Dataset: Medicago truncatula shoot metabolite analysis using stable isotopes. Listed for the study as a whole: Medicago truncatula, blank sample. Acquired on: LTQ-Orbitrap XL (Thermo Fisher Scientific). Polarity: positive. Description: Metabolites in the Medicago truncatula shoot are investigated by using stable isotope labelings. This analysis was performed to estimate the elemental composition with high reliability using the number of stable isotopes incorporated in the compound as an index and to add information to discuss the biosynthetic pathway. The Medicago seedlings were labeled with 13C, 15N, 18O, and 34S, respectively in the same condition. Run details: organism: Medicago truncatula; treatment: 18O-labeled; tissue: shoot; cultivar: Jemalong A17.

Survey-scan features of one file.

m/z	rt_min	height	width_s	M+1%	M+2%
1267.561	25.22	5.4e5	9	65	25
732.311	25.22	2.1e5	9	-	-
1281.591	25.22	2.0e5	9	63	-
660.272	25.22	1.7e5	9	44	-
730.306	25.22	1.7e5	9	-	-
545.246	25.22	1.6e5	9	-	-
505.254	25.22	1.4e5	9	-	-
1279.587	25.22	1.4e5	9	-	-
1149.548	25.22	1.3e5	9	60	-
521.260	25.22	1.2e5	9	-	-
712.296	25.22	1.1e5	9	-	-
180.031	25.26	1.2e5	11	-	-
983.535	25.26	1.0e5	11	-	-
481.194	25.30	4.1e5	11	23	108
441.201	25.30	3.1e5	9	-	-
478.242	25.30	2.7e5	11	22	-
476.238	25.30	2.1e5	11	-	-
439.197	25.30	1.7e5	9	-	-
249.083	25.30	1.5e5	11	-	-
250.085	25.30	1.4e5	11	-	-
193.147	25.30	1.3e5	9	-	-
311.160	25.30	1.1e5	9	-	-
1163.564	25.30	1.0e5	9	53	-
652.281	25.33	5.6e5	14	61	-
1135.569	25.33	5.2e5	9	55	26
1284.638	25.33	3.4e5	11	57	33
1133.565	25.33	3.2e5	9	62	-
735.256	25.33	2.8e5	18	-	-
1254.576	25.33	2.4e5	11	59	22
1282.634	25.33	2.2e5	16	64	-
1131.560	25.33	1.8e5	9	-	-
1289.593	25.33	1.4e5	16	60	36
989.512	25.33	1.3e5	9	40	-
1280.629	25.33	1.2e5	14	55	-
650.276	25.33	1.2e5	16	63	-
1263.603	25.37	6.9e5	11	72	-
459.223	25.37	4.6e5	12	-	-
1105.508	25.37	3.9e5	11	60	21
1237.550	25.37	3.4e5	11	60	26
651.279	25.37	3.4e5	14	52	-
1261.599	25.37	2.8e5	11	70	-
1251.580	25.37	2.4e5	9	68	50
638.252	25.37	2.3e5	11	66	-
973.465	25.37	2.3e5	11	46	13
1249.576	25.37	2.2e5	9	54	-
1119.538	25.37	2.1e5	9	54	30
645.267	25.37	1.8e5	10	47	-
1117.533	25.37	1.7e5	9	44	-
841.423	25.37	1.5e5	10	44	-
644.265	25.37	1.2e5	10	59	-
519.332	25.41	2.7e5	12	34	-
485.214	25.41	1.9e5	10	-	-
483.209	25.41	1.8e5	10	-	-
695.365	25.41	1.6e5	12	36	-
1152.545	25.44	5.0e5	7	50	-
485.260	25.44	5.0e5	9	21	-
587.236	25.44	4.1e5	7	55	-
507.242	25.44	3.3e5	9	-	-
1003.476	25.44	2.3e5	7	59	-
1157.500	25.44	1.7e5	7	56	24
399.248	25.44	1.7e5	11	21	-
857.418	25.44	1.6e5	7	-	-
769.162	25.44	1.5e5	9	41	-
989.460	25.44	1.4e5	7	-	-
416.275	25.44	1.4e5	10	-	-
421.230	25.44	1.3e5	9	-	-
442.583	25.44	1.1e5	14	30	-
799.173	25.44	1.0e5	11	41	-
177.149	25.47	2.7e5	9	-	-
1209.580	25.50	2.1e5	7	67	33
943.505	25.50	1.9e5	10	53	21
941.501	25.50	1.4e5	11	52	-
1237.601	25.53	6.6e5	10	62	34
1105.558	25.53	5.6e5	12	52	27
1103.554	25.53	4.3e5	10	55	-
1101.550	25.53	2.6e5	10	54	-
1091.528	25.53	2.0e5	8	60	-
1223.571	25.53	1.5e5	8	51	-
1231.588	25.53	1.4e5	10	67	-
1099.546	25.53	1.2e5	10	49	-
658.791	25.53	1.1e5	10	65	-
1235.596	25.57	5.2e5	10	57	-
638.277	25.57	3.5e5	10	63	-
1233.592	25.57	3.0e5	10	71	-
1254.628	25.57	3.0e5	10	54	30
637.275	25.57	2.6e5	10	66	-
1252.624	25.57	2.3e5	10	61	-
973.516	25.57	2.3e5	12	-	-
971.512	25.57	1.7e5	10	-	-
1250.620	25.57	1.6e5	10	64	-
636.273	25.57	1.5e5	10	68	-
1133.565	25.60	6.8e5	10	60	-
603.214	25.60	6.5e5	10	24	13
635.305	25.60	5.9e5	9	72	-
357.155	25.60	5.6e5	11	18	20
1131.560	25.60	4.2e5	10	54	-
1271.608	25.60	4.1e5	9	65	40
1152.596	25.60	3.6e5	9	45	-
335.160	25.60	3.4e5	11	19	-
634.303	25.60	3.1e5	9	59	-
